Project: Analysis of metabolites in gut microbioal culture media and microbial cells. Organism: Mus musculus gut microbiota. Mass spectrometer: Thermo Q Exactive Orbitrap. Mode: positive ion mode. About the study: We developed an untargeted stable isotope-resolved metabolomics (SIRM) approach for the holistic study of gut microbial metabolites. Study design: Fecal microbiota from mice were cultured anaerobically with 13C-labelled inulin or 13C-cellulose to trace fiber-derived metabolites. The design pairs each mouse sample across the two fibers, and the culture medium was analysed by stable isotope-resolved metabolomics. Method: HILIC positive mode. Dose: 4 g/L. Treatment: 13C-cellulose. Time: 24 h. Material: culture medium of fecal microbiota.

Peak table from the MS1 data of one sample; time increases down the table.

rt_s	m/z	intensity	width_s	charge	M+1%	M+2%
135	267.159	1.1e6	6	-	-	-
135	185.117	1.1e6	14	-	-	-
135	179.107	1.0e6	10	-	-	-
135	115.076	9.5e5	13	-	-	-
135	229.143	9.4e5	14	-	-	-
135	127.075	9.2e5	20	-	-	-
135	365.303	9.1e5	7	-	-	-
135	91.055	8.6e5	19	-	-	-
135	225.148	8.4e5	14	-	-	-
135	197.117	8.0e5	6	-	-	-
135	209.117	7.3e5	14	-	-	-
135	312.247	6.9e5	14	-	-	-
136	223.096	5.1e6	10	-	-	-
136	251.185	4.9e6	7	-	-	-
136	291.170	4.3e6	7	-	-	-
136	211.133	4.2e6	16	-	-	-
136	263.196	3.8e6	7	-	-	-
136	281.196	3.6e6	6	-	-	-
136	188.074	3.6e6	6	-	-	-
136	371.326	3.5e6	4	-	-	-
136	287.150	3.0e6	6	-	-	-
136	222.112	2.6e6	10	-	-	-
136	222.058	2.5e6	7	-	-	-
136	293.185	2.4e6	6	-	-	-
136	224.128	2.4e6	17	-	-	-
136	440.276	2.3e6	6	-	-	-
136	273.301	2.3e6	7	-	-	-
136	237.184	2.0e6	9	-	-	-
136	209.153	2.0e6	9	-	-	-
136	322.176	1.9e6	7	-	-	-
136	142.026	1.9e6	26	-	-	-
136	380.313	1.8e6	7	-	-	-
136	321.180	1.8e6	9	-	-	-
136	223.173	1.7e6	21	-	-	-
136	158.154	1.7e6	26	-	-	-
136	163.133	1.7e6	6	-	-	-
136	607.380	1.6e6	6	-	-	-
136	155.107	1.6e6	13	-	-	-
136	169.086	1.5e6	14	-	-	-
136	143.107	1.4e6	14	-	-	-
136	153.091	1.3e6	14	-	-	-
136	222.197	1.3e6	24	-	-	-
136	219.174	1.3e6	13	-	-	-
136	385.244	1.2e6	7	-	-	-
136	609.327	1.2e6	16	-	-	-
136	193.122	1.1e6	10	-	-	-
136	227.127	1.0e6	17	-	-	-
136	133.123	9.8e5	31	-	-	-
136	133.101	9.7e5	21	-	-	-
136	266.214	9.4e5	16	-	-	-
136	333.206	9.4e5	20	-	-	-
136	69.071	9.1e5	10	-	-	-
136	325.186	9.0e5	6	-	-	-
136	171.101	8.9e5	17	-	-	-
136	141.091	8.9e5	20	-	-	-
136	282.209	8.5e5	10	-	-	-
136	199.133	7.1e5	7	-	-	-
136	238.192	6.6e5	10	-	-	-
138	355.263	3.9e6	19	-	-	-
138	231.170	3.6e6	9	-	-	-
138	237.169	3.1e6	6	-	-	-
138	334.281	2.7e6	6	-	-	-
138	257.149	2.7e6	7	-	-	-
138	166.086	2.5e6	17	-	-	-
138	358.176	2.4e6	10	-	-	-
138	301.259	2.3e6	13	-	-	-
138	302.196	2.2e6	9	-	-	-
138	267.180	2.2e6	6	-	-	-
138	635.338	1.9e6	6	-	-	-
138	328.186	1.7e6	6	-	-	-
138	317.254	1.7e6	6	-	-	-
138	239.139	1.5e6	24	-	-	-
138	321.093	1.3e6	6	-	-	-
138	358.196	1.3e6	7	-	-	-
138	411.259	1.2e6	6	-	-	-
138	287.985	1.2e6	6	-	-	-
138	252.235	1.1e6	7	-	-	-
138	111.081	1.0e6	16	-	-	-
138	324.228	9.0e5	6	-	-	-
138	405.263	8.9e5	6	-	-	-
138	239.168	8.2e5	9	-	-	-
138	268.165	7.0e5	11	-	-	-
139	286.176	4.4e6	7	-	-	-
139	253.166	4.0e6	6	-	-	-
139	360.191	4.0e6	9	-	-	-
139	314.170	4.0e6	7	-	-	-
139	183.113	3.9e6	17	-	-	-
139	213.123	3.7e6	20	-	-	-
139	265.238	3.5e6	6	-	-	-
139	239.149	3.3e6	6	-	-	-
139	223.154	2.9e6	7	-	-	-
139	449.206	2.7e6	7	-	-	-
139	263.139	2.7e6	10	-	-	-
139	343.197	2.7e6	6	-	-	-
139	440.249	2.6e6	7	-	-	-
139	283.249	2.6e6	10	-	-	-
139	369.200	2.6e6	7	2	24	-
139	233.149	2.5e6	6	-	-	-
139	397.219	2.4e6	7	-	-	-
139	326.207	2.2e6	7	-	-	-
139	292.024	2.1e6	7	-	-	-
139	441.233	2.1e6	7	-	-	-
139	208.097	2.1e6	7	-	-	-
139	360.212	1.9e6	6	-	-	-
139	319.270	1.9e6	7	-	-	-
139	210.112	1.8e6	10	-	-	-
139	209.138	1.8e6	6	-	-	-
139	331.190	1.7e6	9	-	-	-
139	170.117	1.4e6	13	-	-	-
139	217.154	1.4e6	6	-	-	-
139	259.165	1.4e6	10	-	-	-
139	307.165	1.4e6	7	-	-	-
139	218.139	1.3e6	9	-	-	-
139	142.123	1.2e6	19	-	-	-
139	412.305	1.2e6	7	-	-	-
139	310.212	1.1e6	7	-	-	-
139	186.112	1.1e6	13	-	-	-
139	120.039	1.1e6	16	-	-	-
139	286.139	1.1e6	7	-	-	-
139	250.165	1.0e6	9	-	-	-
139	350.171	1.0e6	6	-	-	-
139	330.165	1.0e6	9	-	-	-
139	215.085	9.4e5	10	-	-	-
139	281.149	9.2e5	6	-	-	-
139	176.119	9.2e5	6	-	-	-
139	401.202	8.6e5	9	-	-	-
139	559.307	8.5e5	6	-	-	-
139	198.112	8.5e5	23	-	-	-
139	267.134	8.3e5	7	-	-	-
139	196.133	8.0e5	13	-	-	-
139	374.243	7.4e5	6	-	-	-
139	348.158	7.3e5	6	-	-	-
139	258.019	7.3e5	7	-	-	-
139	173.092	7.2e5	7	-	-	-
139	269.149	6.4e5	9	-	-	-
140	260.052	4.6e6	7	-	-	-
140	227.102	4.5e6	9	-	-	-
140	128.107	2.9e6	10	-	-	-
140	196.097	2.6e6	9	-	-	-
140	195.123	2.6e6	7	-	-	-
140	243.134	2.3e6	7	-	-	-
140	272.160	2.3e6	7	-	-	-
140	256.013	2.2e6	6	-	-	-
140	224.041	2.0e6	7	-	-	-
140	203.139	1.6e6	7	-	-	-
140	176.074	1.6e6	9	-	-	-
140	269.161	1.5e6	9	-	-	-
140	156.102	1.4e6	20	-	-	-
140	245.149	1.4e6	10	-	-	-
140	229.118	1.4e6	24	-	-	-
140	183.101	1.3e6	16	-	-	-
140	272.124	1.3e6	7	-	-	-
140	231.134	1.3e6	7	-	-	-
140	254.150	1.2e6	10	-	-	-
140	184.097	1.2e6	7	-	-	-
140	193.135	1.1e6	13	-	-	-
140	344.180	9.7e5	10	-	-	-
140	255.134	9.3e5	7	-	-	-
140	226.107	8.9e5	9	-	-	-
140	238.107	8.3e5	7	-	-	-
140	179.128	8.1e5	7	-	-	-
140	217.118	7.8e5	11	-	-	-
142	118.032	4.5e6	16	-	-	-
142	305.116	3.9e6	9	-	-	-
142	182.081	3.6e6	10	-	-	-
142	275.106	3.5e6	9	1	15	-
142	212.128	3.0e6	14	-	-	-
142	219.134	2.6e6	9	-	-	-
142	204.123	2.6e6	10	-	-	-
142	160.097	2.4e6	10	-	-	-
142	172.097	2.2e6	11	-	-	-
142	183.076	2.1e6	9	-	-	-
142	144.102	2.0e6	16	-	-	-
142	173.128	2.0e6	13	-	-	-
142	273.090	1.9e6	10	-	-	-
142	162.058	1.8e6	11	-	-	-
142	346.187	1.6e6	9	-	-	-
142	186.076	1.6e6	9	-	-	-
142	189.123	1.4e6	7	-	-	-
142	142.086	1.4e6	19	-	-	-
142	220.118	1.2e6	9	-	-	-
142	217.064	1.1e6	11	-	-	-
142	215.102	1.1e6	13	-	-	-
142	246.145	1.0e6	6	-	-	-
142	241.118	1.0e6	11	-	-	-
142	175.135	1.0e6	10	-	-	-
142	253.118	9.4e5	7	-	-	-
142	267.145	8.9e5	11	-	-	-
142	173.038	8.5e5	9	-	-	-
142	234.133	7.5e5	7	-	-	-
142	213.087	7.2e5	10	-	-	-
142	212.141	6.4e5	10	-	-	-
142	199.053	6.2e5	7	-	-	-
142	179.156	5.7e5	14	-	-	-
142	245.059	5.5e5	6	-	-	-
142	231.080	5.3e5	9	-	-	-
142	205.064	5.1e5	7	-	-	-
142	376.186	5.0e5	7	-	-	-
143	128.071	3.8e6	11	-	-	-
143	261.090	3.7e6	10	-	-	-
